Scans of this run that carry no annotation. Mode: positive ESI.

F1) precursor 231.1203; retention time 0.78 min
231.1221/35
201.0733/22
189.0593/7
172.0193/8
166.0803/10
155.0638/7
152.0300/7
146.9586/6
125.0584/100
99.0021/7

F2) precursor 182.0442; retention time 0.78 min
163.0778/84
139.0448/70
135.0775/97
135.0228/67
133.0856/84
131.9714/59
131.0729/59
114.0020/90
93.0689/100
86.9784/91

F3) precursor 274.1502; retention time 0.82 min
257.2113/15
237.2260/17
219.0528/21
197.1525/21
182.1527/19
166.1102/20
103.0931/22
93.0134/15
91.0407/100
75.0439/27

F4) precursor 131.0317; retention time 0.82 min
131.0311/100
115.0715/21
115.0386/10
112.9931/17
112.9645/4
112.0838/23
90.0137/4
86.0942/12
85.0653/15
83.0735/15

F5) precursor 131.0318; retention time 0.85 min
131.0321/100
115.0677/7
113.0976/8
102.0958/7
99.0035/4
98.0621/11

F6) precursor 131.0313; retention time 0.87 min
131.0323/100
120.9866/3
120.0321/2
115.0398/12
97.0265/15
86.0959/12

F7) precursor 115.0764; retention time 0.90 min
115.0760/52
114.0909/100
114.0538/5

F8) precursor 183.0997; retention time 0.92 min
183.0990/100
179.0263/23
167.0689/36
165.1181/27
137.1355/18
131.0017/19
125.0578/17
124.0897/24
107.0713/18
95.0863/36

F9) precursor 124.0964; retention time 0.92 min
110.0407/39
108.0707/7
107.0885/29
107.0713/100
106.9629/24
89.0576/35

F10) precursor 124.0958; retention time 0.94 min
107.0842/100

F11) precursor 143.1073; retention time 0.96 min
143.1049/100
125.0988/14
125.0564/10
121.0290/10
103.0769/13
102.9736/8
97.1028/12
97.0607/10
90.9429/13

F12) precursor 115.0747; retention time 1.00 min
115.0780/100
97.0609/69
97.0318/47
93.0388/36
86.0980/11

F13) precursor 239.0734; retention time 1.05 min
223.1380/13
175.1316/12
163.0762/26
149.0382/15
131.0319/100
105.0392/19
103.0702/15
99.0513/17
97.0641/11
96.9955/45

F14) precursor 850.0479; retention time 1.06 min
850.0549/49
809.0206/25
807.9921/100
675.9682/14
583.9875/15
485.2442/9
471.9566/14
257.9466/10
226.1170/9
120.9864/12

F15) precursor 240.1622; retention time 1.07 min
223.1335/13
197.1473/9
183.1720/9
180.1025/11
141.0737/10
139.0408/47
131.0312/100
122.0989/9
96.9934/11
91.0409/9

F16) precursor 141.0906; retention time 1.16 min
141.0914/100
113.9690/14

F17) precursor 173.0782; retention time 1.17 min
173.0750/100
169.0060/16
155.1115/21
155.0712/13
137.0940/13
137.0560/20
126.0624/18
125.0579/17
112.1164/16
99.0082/28

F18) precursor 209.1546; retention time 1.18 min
209.1568/48
179.0714/41
177.0078/35
176.0502/50
173.1316/100
151.1138/50
128.0810/53
119.0727/56
109.1024/82
99.0385/8

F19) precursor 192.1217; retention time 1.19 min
192.1230/50
181.0331/25
173.0783/21
157.1055/15
121.0301/30
101.0798/18
100.0778/100
83.0183/20

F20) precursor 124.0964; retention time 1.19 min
107.0700/100
97.0736/18

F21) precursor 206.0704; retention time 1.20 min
206.0706/11
189.1178/13
189.0765/7
181.0138/5
178.9988/5
175.0167/20
125.1341/9
101.0596/11
99.0048/100
97.0285/9

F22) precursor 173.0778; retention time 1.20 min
173.0785/100
155.1041/6
137.0600/13
133.0172/3
131.0288/16
126.0995/14
99.0423/20

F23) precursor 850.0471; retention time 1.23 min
850.0475/39
808.9664/14
807.9884/100
695.9832/16
523.9587/14
411.9314/12
339.9414/13
319.9425/13
216.9502/12
175.9872/15

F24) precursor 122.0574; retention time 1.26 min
122.0577/100
80.0174/14

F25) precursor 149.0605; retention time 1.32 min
149.0588/100
128.0502/16
107.0493/6

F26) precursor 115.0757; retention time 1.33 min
115.0743/100
97.9930/15
97.0471/5
75.0266/13

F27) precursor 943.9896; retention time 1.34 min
943.9888/100
850.9255/6
717.9934/13
625.7238/6
570.9467/16
563.8974/5
480.7831/14
424.9097/18
233.0273/13

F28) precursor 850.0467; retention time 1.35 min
850.0562/26
809.0037/20
807.9928/100
675.9793/18
628.0024/15
592.0170/14
563.9770/16
431.9394/20
392.9749/18
247.0002/15

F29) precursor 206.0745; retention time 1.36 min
190.1504/7
175.0201/25
171.1721/8
165.1036/6
145.0825/3
99.0435/9
99.0053/100
81.0709/12

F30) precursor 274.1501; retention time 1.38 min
272.1894/11
243.0435/11
237.2221/11
236.0259/13
169.1181/14
166.1075/17
95.0534/12
92.0437/12
91.0387/100
75.0454/26

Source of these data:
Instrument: maXis
Study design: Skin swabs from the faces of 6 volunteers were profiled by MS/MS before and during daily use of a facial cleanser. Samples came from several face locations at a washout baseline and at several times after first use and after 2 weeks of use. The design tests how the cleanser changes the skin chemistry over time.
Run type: blank
Title: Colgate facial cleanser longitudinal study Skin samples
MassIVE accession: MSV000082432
